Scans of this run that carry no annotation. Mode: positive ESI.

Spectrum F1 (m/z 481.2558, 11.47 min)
{"peak_list": [[226.948,54],[342.911,52],[416.248,56],[417.166,53],[437.239,53],[440.955,52],[441.297,151],[478.544,66],[479.498,61],[481.261,999]]}

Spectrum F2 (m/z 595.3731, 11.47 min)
{"peak_list": [[158.076,471],[158.965,999],[226.952,669],[243.125,509],[254.293,566],[294.942,830],[347.140,481],[388.846,867],[525.291,585],[551.599,962]]}

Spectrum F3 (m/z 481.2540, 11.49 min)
{"peak_list": [[96.076,371],[151.112,380],[151.972,355],[256.253,363],[257.299,421],[330.349,388],[441.298,907],[442.352,363],[462.557,355],[479.246,999]]}

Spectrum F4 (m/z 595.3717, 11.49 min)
{"peak_list": [[226.953,586],[227.965,393],[252.878,619],[333.722,446],[362.926,500],[425.245,340],[525.283,999],[526.298,393],[547.277,346],[593.636,446]]}

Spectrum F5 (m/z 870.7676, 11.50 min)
{"peak_list": [[226.952,999],[294.934,148],[362.921,136],[430.816,142],[430.915,142],[452.520,126],[494.556,340],[566.884,253],[592.815,146],[702.859,148]]}

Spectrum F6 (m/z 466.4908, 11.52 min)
{"peak_list": [[129.992,261],[193.126,311],[226.951,648],[265.964,473],[429.203,257],[463.286,909],[463.776,468],[464.292,531],[464.476,239],[464.518,999]]}

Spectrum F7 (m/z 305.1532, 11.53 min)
{"peak_list": [[149.132,41],[160.131,42],[184.995,47],[185.897,40],[203.917,37],[302.982,32],[303.106,74],[303.139,60],[303.184,63],[305.157,999]]}

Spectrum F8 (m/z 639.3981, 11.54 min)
{"peak_list": [[226.952,120],[228.955,65],[265.967,77],[301.211,58],[362.927,126],[364.898,99],[401.936,104],[569.317,101],[570.318,69],[639.404,999]]}

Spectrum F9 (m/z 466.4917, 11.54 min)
{"peak_list": [[149.021,101],[226.951,161],[242.248,120],[255.251,101],[265.958,237],[463.283,287],[463.778,176],[464.283,167],[464.521,158],[466.497,999]]}

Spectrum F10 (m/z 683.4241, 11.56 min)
{"peak_list": [[175.135,46],[226.953,171],[270.254,42],[299.283,43],[429.090,49],[454.791,44],[680.588,56],[680.960,52],[681.396,68],[683.431,999]]}

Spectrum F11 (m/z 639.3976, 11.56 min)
{"peak_list": [[158.962,84],[226.958,101],[311.301,63],[337.935,59],[362.926,71],[401.940,66],[430.911,83],[569.320,69],[637.431,136],[639.404,999]]}

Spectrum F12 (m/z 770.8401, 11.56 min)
{"peak_list": [[158.962,175],[226.953,999],[294.937,137],[362.926,296],[430.913,460],[498.898,375],[566.886,169],[634.876,331],[702.865,260],[770.852,133]]}

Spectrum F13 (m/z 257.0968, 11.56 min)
{"peak_list": [[50.062,785],[142.129,586],[188.061,479],[189.080,533],[245.894,506],[255.070,506],[255.154,999]]}

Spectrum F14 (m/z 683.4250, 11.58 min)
{"peak_list": [[170.019,216],[226.952,999],[227.195,233],[301.060,216],[566.855,225],[610.924,216],[613.361,271],[613.512,237],[614.342,271],[681.382,304]]}

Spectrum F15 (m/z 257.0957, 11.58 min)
{"peak_list": [[143.030,765],[161.141,829],[186.191,786],[214.123,829],[226.105,829],[241.022,999],[254.251,914],[255.089,935],[255.121,808],[255.199,829]]}

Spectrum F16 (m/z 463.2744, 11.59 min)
{"peak_list": [[158.968,999],[188.102,308],[226.951,912],[243.125,296],[337.160,358],[393.209,882],[407.202,364],[419.152,339],[420.335,333],[461.281,493]]}

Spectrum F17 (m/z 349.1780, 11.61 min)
{"peak_list": [[140.035,615],[214.980,589],[216.922,448],[289.216,743],[346.158,461],[347.129,858],[347.170,474],[347.214,999],[347.261,576]]}

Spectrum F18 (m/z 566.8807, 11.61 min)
{"peak_list": [[158.967,273],[226.952,999],[227.964,134],[294.939,216],[362.926,518],[430.908,298],[520.574,169],[564.642,119],[565.328,224],[565.360,187]]}

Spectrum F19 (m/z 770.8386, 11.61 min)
{"peak_list": [[158.961,92],[226.951,999],[294.939,218],[362.924,243],[430.917,458],[498.905,400],[499.928,122],[566.888,97],[634.873,232],[702.863,157]]}

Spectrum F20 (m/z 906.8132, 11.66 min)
{"peak_list": [[226.951,999],[265.960,221],[362.924,288],[430.915,225],[494.562,185],[498.901,146],[634.872,230],[702.860,172],[903.550,178],[904.564,249]]}

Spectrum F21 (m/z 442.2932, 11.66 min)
{"peak_list": [[217.112,312],[229.074,262],[261.135,306],[317.094,281],[400.358,281],[404.279,269],[411.251,275],[439.242,974],[440.268,275],[442.299,999]]}

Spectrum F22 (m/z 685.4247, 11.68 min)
{"peak_list": [[158.967,81],[229.146,75],[281.042,51],[283.253,66],[297.012,68],[320.866,61],[495.882,52],[652.359,58],[683.432,937],[685.433,999]]}

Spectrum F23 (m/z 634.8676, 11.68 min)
{"peak_list": [[158.964,427],[226.951,999],[265.978,103],[292.964,103],[294.936,177],[362.924,733],[378.914,108],[430.911,524],[498.907,179],[569.316,338]]}

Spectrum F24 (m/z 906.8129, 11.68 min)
{"peak_list": [[166.921,110],[226.950,999],[362.923,265],[431.918,103],[566.894,134],[634.885,166],[702.873,208],[770.850,102],[903.566,195],[904.565,126]]}

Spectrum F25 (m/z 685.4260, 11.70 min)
{"peak_list": [[158.964,12],[226.953,16],[265.962,12],[362.931,10],[407.189,8],[419.225,8],[614.334,8],[681.461,7],[683.433,173],[685.436,999]]}

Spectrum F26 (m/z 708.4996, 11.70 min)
{"peak_list": [[439.201,234],[440.204,186],[495.267,825],[496.268,342],[551.330,569],[552.331,250],[607.388,207],[663.453,999],[664.455,472],[665.466,180]]}

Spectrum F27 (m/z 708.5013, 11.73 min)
{"peak_list": [[226.949,84],[439.202,250],[440.205,101],[495.267,999],[496.269,312],[551.329,538],[552.330,233],[607.391,185],[663.453,684],[664.456,277]]}

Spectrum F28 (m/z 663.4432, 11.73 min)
{"peak_list": [[226.950,99],[362.927,166],[383.141,139],[439.204,649],[440.206,176],[495.263,999],[496.269,370],[551.325,154],[552.338,103],[607.391,388]]}

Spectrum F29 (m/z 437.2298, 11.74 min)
{"peak_list": [[147.119,55],[301.175,48],[301.892,46],[347.166,47],[347.667,61],[364.275,53],[371.171,45],[434.300,75],[435.377,58],[437.235,999]]}

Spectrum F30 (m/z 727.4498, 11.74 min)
{"peak_list": [[685.436,999],[686.439,455],[687.442,107],[727.460,26]]}

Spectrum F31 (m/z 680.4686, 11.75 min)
{"peak_list": [[439.204,210],[440.203,88],[495.265,920],[496.267,290],[551.328,222],[552.332,116],[607.386,116],[663.451,999],[664.456,407],[665.458,88]]}

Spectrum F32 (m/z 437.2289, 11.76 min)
{"peak_list": [[156.949,56],[177.114,73],[184.887,67],[217.104,58],[347.166,57],[353.128,57],[356.826,56],[389.714,53],[434.287,98],[437.235,999]]}

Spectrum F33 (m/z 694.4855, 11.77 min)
{"peak_list": [[226.951,240],[362.195,342],[439.200,338],[495.266,999],[496.266,485],[551.324,698],[607.390,174],[663.454,778],[664.457,354],[694.491,753]]}

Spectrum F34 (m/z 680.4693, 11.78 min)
{"peak_list": [[383.140,75],[439.204,203],[495.266,805],[496.269,249],[551.329,400],[552.330,187],[607.390,132],[663.453,999],[664.455,490],[665.461,134]]}

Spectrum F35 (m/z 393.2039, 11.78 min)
{"peak_list": [[120.987,507],[158.964,507],[177.167,732],[189.083,591],[196.146,732],[226.951,999],[374.118,746],[389.235,535],[391.157,521]]}

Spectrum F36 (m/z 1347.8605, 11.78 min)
{"peak_list": [[226.951,24],[664.451,22],[685.256,20],[685.435,999],[686.439,551],[687.442,112]]}

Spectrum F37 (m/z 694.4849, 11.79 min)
{"peak_list": [[362.188,120],[439.205,199],[495.265,999],[496.271,361],[497.289,125],[551.330,488],[552.328,257],[663.451,800],[664.455,538],[694.490,337]]}

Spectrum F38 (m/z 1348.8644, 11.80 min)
{"peak_list": [[226.948,26],[430.903,23],[685.435,999],[686.439,526],[687.441,149],[688.447,28],[1348.880,117]]}

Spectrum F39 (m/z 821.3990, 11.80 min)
{"peak_list": [[160.130,84],[162.126,115],[226.952,160],[257.146,64],[685.435,999],[686.438,772],[687.437,251],[688.451,119],[787.287,65],[817.513,78]]}

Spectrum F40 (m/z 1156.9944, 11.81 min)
{"peak_list": [[158.963,67],[226.953,187],[362.925,111],[430.910,52],[437.160,60],[494.564,999],[495.569,673],[496.574,104],[498.898,174],[685.430,142]]}

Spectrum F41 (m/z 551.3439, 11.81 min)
{"peak_list": [[112.116,540],[221.119,520],[234.982,642],[298.310,877],[362.927,897],[477.760,591],[481.257,959],[492.542,500],[549.447,652],[549.576,999]]}

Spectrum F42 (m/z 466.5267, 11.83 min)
{"peak_list": [[160.916,433],[226.948,629],[242.281,456],[265.964,456],[333.959,448],[350.180,385],[386.945,488],[463.292,362],[463.772,999],[464.302,865]]}

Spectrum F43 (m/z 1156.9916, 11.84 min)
{"peak_list": [[209.040,35],[226.951,104],[362.923,38],[430.905,79],[494.564,999],[495.568,341],[496.576,49],[497.848,30],[498.903,37],[730.893,35]]}

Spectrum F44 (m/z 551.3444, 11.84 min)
{"peak_list": [[171.059,337],[282.311,579],[391.165,312],[464.526,331],[465.529,318],[481.261,999],[482.265,464],[482.311,337],[549.477,426],[549.584,420]]}

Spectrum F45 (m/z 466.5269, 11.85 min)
{"peak_list": [[214.252,348],[226.955,473],[242.283,535],[265.961,642],[463.284,540],[463.477,263],[463.785,491],[464.280,999],[464.311,446],[464.773,290]]}

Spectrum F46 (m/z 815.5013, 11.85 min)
{"peak_list": [[133.076,125],[150.128,999],[151.129,219],[157.084,168],[158.093,143],[200.953,151],[226.949,417],[485.291,192],[685.440,247],[724.492,129]]}

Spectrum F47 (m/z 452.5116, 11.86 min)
{"peak_list": [[155.174,767],[164.917,652],[198.220,724],[214.963,695],[226.949,956],[252.862,666],[286.319,623],[336.353,594],[351.151,637],[385.236,999]]}

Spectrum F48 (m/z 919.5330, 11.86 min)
{"peak_list": [[226.951,552],[257.100,999],[257.136,153],[258.104,239],[259.072,227],[259.111,220],[261.133,243],[551.322,123],[607.388,188],[685.445,160]]}

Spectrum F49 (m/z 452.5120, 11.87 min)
{"peak_list": [[141.129,73],[173.132,73],[228.273,88],[233.098,70],[286.144,80],[393.207,65],[417.088,83],[450.239,65],[450.438,71],[452.516,999]]}

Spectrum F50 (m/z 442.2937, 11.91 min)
{"peak_list": [[226.956,174],[271.145,159],[275.108,345],[304.991,190],[318.169,213],[332.288,178],[399.231,186],[406.218,194],[439.781,201],[442.299,999]]}

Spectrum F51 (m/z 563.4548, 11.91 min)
{"peak_list": [[158.965,266],[226.951,653],[282.318,134],[294.940,362],[362.927,999],[430.915,476],[495.231,105],[560.348,141],[561.331,241],[561.401,257]]}

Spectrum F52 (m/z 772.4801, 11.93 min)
{"peak_list": [[108.080,169],[158.966,105],[226.951,999],[362.926,438],[430.917,193],[498.896,236],[566.890,204],[634.869,143],[702.862,113],[772.485,656]]}

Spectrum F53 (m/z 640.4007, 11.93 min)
{"peak_list": [[129.988,765],[200.970,551],[242.920,540],[265.957,612],[497.278,632],[525.296,601],[569.315,907],[637.405,907],[638.392,999],[638.679,642]]}

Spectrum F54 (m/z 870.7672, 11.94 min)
{"peak_list": [[226.953,999],[362.926,216],[401.938,123],[403.267,128],[430.912,398],[441.316,138],[566.886,413],[634.876,132],[803.469,132],[867.791,145]]}

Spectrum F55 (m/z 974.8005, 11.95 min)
{"peak_list": [[159.968,140],[226.951,999],[265.961,161],[362.924,427],[363.936,177],[430.916,513],[702.870,226],[770.857,281],[838.833,222],[903.551,191]]}

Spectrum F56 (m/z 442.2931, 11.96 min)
{"peak_list": [[65.077,857],[149.093,557],[151.972,657],[245.062,614],[315.156,999],[326.796,585],[370.358,571],[376.211,557],[381.308,671],[440.324,671]]}

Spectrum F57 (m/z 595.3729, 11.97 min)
{"peak_list": [[158.968,227],[226.954,131],[282.316,136],[296.333,148],[323.122,114],[362.928,172],[525.290,443],[526.285,124],[593.638,188],[595.380,999]]}

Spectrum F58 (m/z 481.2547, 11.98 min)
{"peak_list": [[127.145,395],[169.047,387],[254.284,572],[271.166,451],[296.326,524],[362.139,395],[412.921,395],[441.296,999],[442.312,484],[479.249,379]]}

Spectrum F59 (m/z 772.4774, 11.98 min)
{"peak_list": [[158.964,275],[226.952,999],[362.931,341],[430.916,396],[494.564,137],[498.900,632],[499.901,123],[566.888,219],[567.898,135],[634.876,158]]}

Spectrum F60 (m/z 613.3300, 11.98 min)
{"peak_list": [[151.032,95],[221.108,93],[226.953,184],[301.175,120],[364.335,93],[409.220,101],[521.573,93],[576.897,115],[610.664,105],[613.338,999]]}

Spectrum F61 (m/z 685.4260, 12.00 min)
{"peak_list": [[226.951,303],[325.258,94],[334.323,97],[401.939,101],[430.908,114],[600.471,92],[681.434,118],[682.754,101],[683.436,999],[683.637,101]]}

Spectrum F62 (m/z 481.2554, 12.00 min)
{"peak_list": [[198.217,67],[200.102,77],[242.960,58],[254.136,65],[259.084,65],[310.342,61],[359.138,60],[441.297,197],[442.303,153],[481.262,999]]}

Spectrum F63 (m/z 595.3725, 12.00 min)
{"peak_list": [[158.968,156],[184.887,120],[226.950,291],[294.934,220],[362.929,187],[388.841,131],[510.558,120],[525.283,320],[593.476,133],[595.381,999]]}

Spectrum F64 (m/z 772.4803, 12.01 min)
{"peak_list": [[158.964,421],[226.951,999],[362.928,337],[430.915,488],[498.900,723],[499.916,117],[566.892,297],[634.882,254],[770.856,214],[772.488,373]]}

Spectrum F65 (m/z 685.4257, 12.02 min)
{"peak_list": [[158.965,62],[226.951,172],[265.963,67],[271.079,35],[362.929,45],[430.912,32],[579.768,30],[605.918,30],[683.432,653],[685.435,999]]}

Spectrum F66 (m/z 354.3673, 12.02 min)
{"peak_list": [[187.055,999],[216.922,304],[226.948,258],[271.112,398],[283.172,320],[284.124,312],[336.360,336],[349.257,312]]}

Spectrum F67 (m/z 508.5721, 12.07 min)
{"peak_list": [[243.118,40],[256.266,53],[270.318,95],[284.299,67],[441.300,38],[492.513,35],[492.550,44],[505.519,51],[506.568,47],[508.580,999]]}

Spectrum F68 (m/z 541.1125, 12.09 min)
{"peak_list": [[149.047,80],[226.952,77],[265.966,113],[283.050,87],[336.930,84],[506.115,72],[538.349,74],[538.589,118],[539.307,85],[541.119,999]]}

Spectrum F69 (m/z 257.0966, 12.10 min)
{"peak_list": [[158.128,46],[187.050,52],[202.117,54],[205.843,46],[211.119,57],[230.166,48],[253.299,56],[255.116,101],[257.098,999]]}

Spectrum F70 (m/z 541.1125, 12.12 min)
{"peak_list": [[226.950,118],[265.961,133],[266.969,89],[301.180,109],[505.097,98],[538.594,144],[539.284,101],[539.313,118],[539.594,114],[541.120,999]]}

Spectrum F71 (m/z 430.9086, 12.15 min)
{"peak_list": [[72.000,58],[158.963,264],[162.013,57],[169.037,59],[226.952,999],[227.034,54],[261.135,61],[415.258,59],[429.275,84],[429.318,196]]}

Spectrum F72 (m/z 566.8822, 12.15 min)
{"peak_list": [[158.965,361],[226.952,999],[265.963,131],[282.311,221],[294.942,301],[362.927,605],[430.918,329],[431.919,145],[530.536,152],[564.611,175]]}

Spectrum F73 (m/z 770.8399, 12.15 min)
{"peak_list": [[226.952,999],[228.950,156],[362.927,278],[430.913,229],[498.900,256],[566.888,299],[634.877,427],[636.875,102],[701.388,154],[702.865,314]]}

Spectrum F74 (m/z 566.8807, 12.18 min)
{"peak_list": [[158.962,490],[226.951,999],[227.946,180],[268.304,154],[282.313,156],[294.940,160],[362.925,558],[430.916,585],[564.608,268],[565.342,264]]}

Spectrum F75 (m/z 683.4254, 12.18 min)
{"peak_list": [[218.084,61],[226.952,215],[256.961,53],[399.372,53],[496.304,66],[522.602,83],[613.323,86],[621.411,65],[663.447,82],[683.432,999]]}

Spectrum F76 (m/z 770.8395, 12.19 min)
{"peak_list": [[158.965,149],[226.950,999],[227.964,117],[362.928,191],[430.916,423],[498.903,256],[566.885,152],[634.876,123],[702.867,124],[770.846,127]]}

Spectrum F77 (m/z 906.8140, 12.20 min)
{"peak_list": [[90.978,96],[226.952,999],[362.923,112],[430.911,188],[498.893,110],[566.889,123],[634.886,140],[702.861,138],[770.851,189],[903.568,147]]}

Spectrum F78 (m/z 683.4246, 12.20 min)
{"peak_list": [[158.962,961],[158.980,427],[206.117,397],[226.951,999],[282.108,397],[362.920,717],[480.575,435],[507.338,511],[613.343,656],[681.370,450]]}

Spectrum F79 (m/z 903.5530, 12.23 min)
{"peak_list": [[158.965,180],[226.951,999],[294.935,168],[362.925,189],[430.912,170],[520.243,153],[566.882,160],[634.877,285],[770.845,288],[903.563,533]]}

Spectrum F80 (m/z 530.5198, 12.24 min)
{"peak_list": [[158.964,14],[226.950,142],[362.925,22],[430.912,23],[459.283,20],[495.802,14],[527.286,27],[527.559,15],[528.549,24],[530.527,999]]}

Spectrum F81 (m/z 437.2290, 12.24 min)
{"peak_list": [[165.009,767],[267.982,767],[302.175,803],[302.999,999],[304.988,749],[343.940,892],[434.220,892],[434.297,803],[435.216,821],[435.294,892]]}

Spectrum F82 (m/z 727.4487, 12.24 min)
{"peak_list": [[226.954,441],[252.881,220],[292.865,168],[301.000,195],[657.360,174],[663.426,233],[685.434,999],[686.441,683],[687.436,304],[725.243,177]]}

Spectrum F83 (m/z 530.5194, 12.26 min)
{"peak_list": [[158.964,28],[226.954,82],[256.962,28],[294.938,25],[362.919,19],[430.907,17],[498.895,18],[527.278,19],[528.549,33],[530.526,999]]}

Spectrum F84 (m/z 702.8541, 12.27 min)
{"peak_list": [[158.965,528],[226.951,999],[227.957,175],[231.181,105],[294.942,264],[362.931,418],[430.913,905],[431.921,156],[498.901,253],[566.883,285]]}

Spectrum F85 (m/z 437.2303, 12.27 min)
{"peak_list": [[158.972,48],[192.119,48],[207.096,50],[237.963,49],[249.179,56],[346.714,50],[434.218,63],[435.177,61],[435.219,93],[437.236,999]]}

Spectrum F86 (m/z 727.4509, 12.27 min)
{"peak_list": [[216.922,75],[226.953,182],[252.877,107],[657.365,75],[685.440,408],[686.435,298],[687.440,107],[725.432,95],[725.612,74],[727.460,999]]}

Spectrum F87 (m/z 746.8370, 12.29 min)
{"peak_list": [[226.951,398],[252.884,111],[306.746,118],[447.288,101],[613.345,134],[683.434,157],[709.384,132],[710.372,105],[742.833,114],[746.844,999]]}

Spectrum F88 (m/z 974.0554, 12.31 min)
{"peak_list": [[158.964,121],[226.952,329],[362.924,183],[363.927,64],[430.916,185],[466.534,999],[467.540,456],[567.900,63],[838.829,72],[839.848,107]]}

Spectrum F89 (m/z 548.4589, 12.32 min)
{"peak_list": [[169.083,331],[254.287,532],[298.311,349],[464.530,455],[481.259,999],[482.266,520],[508.550,479],[545.336,438],[546.372,567],[546.573,402]]}

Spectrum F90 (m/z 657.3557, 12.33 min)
{"peak_list": [[108.075,457],[129.987,495],[226.952,999],[252.878,485],[270.971,466],[362.922,495],[508.195,485],[544.300,571],[589.494,495],[655.505,723]]}

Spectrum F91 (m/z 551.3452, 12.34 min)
{"peak_list": [[254.283,146],[282.318,189],[481.260,383],[482.261,114],[508.547,999],[509.551,276],[510.548,104],[534.555,164],[548.465,163],[549.477,258]]}

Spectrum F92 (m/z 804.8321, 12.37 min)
{"peak_list": [[197.978,140],[226.950,999],[265.963,171],[362.924,472],[430.915,242],[469.918,119],[498.911,334],[673.891,125],[770.859,125],[802.798,123]]}

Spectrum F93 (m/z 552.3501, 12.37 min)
{"peak_list": [[129.989,190],[464.520,262],[482.271,143],[508.542,999],[509.548,285],[510.549,187],[549.472,170],[550.498,138],[550.590,153],[550.628,332]]}

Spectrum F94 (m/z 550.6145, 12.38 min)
{"peak_list": [[226.952,327],[259.126,149],[264.944,160],[282.314,157],[481.259,400],[483.264,180],[508.544,999],[509.550,350],[534.560,340],[548.460,183]]}

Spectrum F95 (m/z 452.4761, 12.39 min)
{"peak_list": [[159.968,384],[200.199,607],[209.040,407],[226.943,661],[228.233,999],[242.241,438],[256.263,630],[296.296,446],[312.222,407],[450.759,469]]}

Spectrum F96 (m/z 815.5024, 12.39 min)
{"peak_list": [[158.963,999],[263.166,572],[362.925,999],[430.910,669],[510.918,572],[553.355,611],[812.289,582],[812.544,601],[812.615,601],[813.665,698]]}

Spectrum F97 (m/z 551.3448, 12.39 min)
{"peak_list": [[96.923,75],[240.269,74],[268.298,86],[298.310,126],[340.367,84],[481.267,255],[508.544,999],[509.549,527],[548.471,125],[548.569,82]]}

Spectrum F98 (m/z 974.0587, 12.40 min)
{"peak_list": [[158.962,124],[226.951,791],[362.928,340],[430.912,156],[466.534,999],[467.538,370],[522.599,465],[523.601,138],[702.865,210],[838.832,159]]}

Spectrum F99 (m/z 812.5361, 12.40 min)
{"peak_list": [[226.951,999],[227.962,177],[265.963,379],[362.931,177],[401.936,276],[406.138,167],[537.906,208],[673.883,280],[747.060,167],[810.022,194]]}

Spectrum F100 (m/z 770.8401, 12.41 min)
{"peak_list": [[158.965,477],[226.953,999],[294.932,109],[362.925,471],[430.912,571],[469.928,150],[498.899,358],[566.893,437],[634.881,119],[702.866,107]]}

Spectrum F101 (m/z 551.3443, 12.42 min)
{"peak_list": [[190.906,126],[254.287,312],[298.348,211],[362.932,126],[464.514,156],[481.265,375],[508.551,999],[509.560,395],[516.327,169],[548.557,176]]}

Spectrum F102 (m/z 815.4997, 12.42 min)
{"peak_list": [[158.966,323],[197.954,311],[226.951,999],[456.861,359],[469.924,293],[515.889,305],[664.885,311],[791.549,335],[795.412,299],[813.674,311]]}

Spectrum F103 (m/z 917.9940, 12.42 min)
{"peak_list": [[176.141,52],[226.949,160],[242.282,50],[362.928,57],[413.273,67],[430.921,72],[447.910,58],[466.536,999],[467.158,57],[467.539,549]]}

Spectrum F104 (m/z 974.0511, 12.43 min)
{"peak_list": [[158.966,129],[226.953,999],[362.926,311],[430.914,231],[466.536,757],[467.538,256],[522.599,530],[523.600,216],[566.884,179],[702.865,320]]}

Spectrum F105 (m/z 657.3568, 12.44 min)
{"peak_list": [[152.137,388],[226.952,999],[252.995,402],[368.247,432],[466.536,440],[628.417,380],[654.402,470],[654.451,388],[654.527,380],[655.324,440]]}

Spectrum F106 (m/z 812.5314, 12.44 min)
{"peak_list": [[226.955,999],[255.025,353],[265.965,635],[308.194,331],[362.927,657],[469.927,402],[605.902,467],[673.882,472],[741.892,386],[810.568,516]]}

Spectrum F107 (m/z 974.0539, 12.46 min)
{"peak_list": [[158.965,117],[226.951,677],[362.927,165],[430.915,115],[466.535,999],[467.540,269],[522.594,453],[523.597,144],[770.841,111],[838.838,192]]}

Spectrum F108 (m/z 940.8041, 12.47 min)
{"peak_list": [[158.964,161],[226.950,999],[266.966,122],[362.924,184],[430.913,395],[494.564,397],[495.562,131],[522.597,169],[523.596,182],[566.884,194]]}

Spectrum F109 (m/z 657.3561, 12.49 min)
{"peak_list": [[122.099,118],[196.051,128],[226.952,163],[256.980,118],[292.011,109],[375.119,113],[452.125,115],[524.824,141],[587.104,109],[657.366,999]]}

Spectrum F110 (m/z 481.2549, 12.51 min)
{"peak_list": [[156.952,66],[240.262,63],[254.283,76],[271.308,81],[306.167,68],[441.291,104],[473.110,68],[478.531,104],[479.265,75],[481.256,999]]}

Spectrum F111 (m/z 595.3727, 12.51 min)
{"peak_list": [[184.885,120],[226.948,430],[252.871,158],[325.056,95],[362.918,124],[388.841,96],[509.252,118],[525.277,310],[592.633,100],[595.370,999]]}

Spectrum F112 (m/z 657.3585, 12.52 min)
{"peak_list": [[129.986,94],[218.128,82],[226.947,104],[252.873,118],[524.823,86],[653.407,92],[654.412,100],[655.384,92],[655.549,116],[657.359,999]]}

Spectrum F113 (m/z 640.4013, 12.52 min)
{"peak_list": [[226.952,493],[242.927,249],[271.154,244],[292.228,244],[296.942,239],[306.024,253],[432.932,244],[569.308,445],[569.379,253],[640.406,999]]}

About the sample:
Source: Cyanobacteria
Mass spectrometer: maXis
Preparation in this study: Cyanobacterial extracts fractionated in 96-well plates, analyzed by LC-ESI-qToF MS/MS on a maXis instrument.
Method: LC-ESI-qToF MS/MS, maXis
Data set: Cyanobacteria
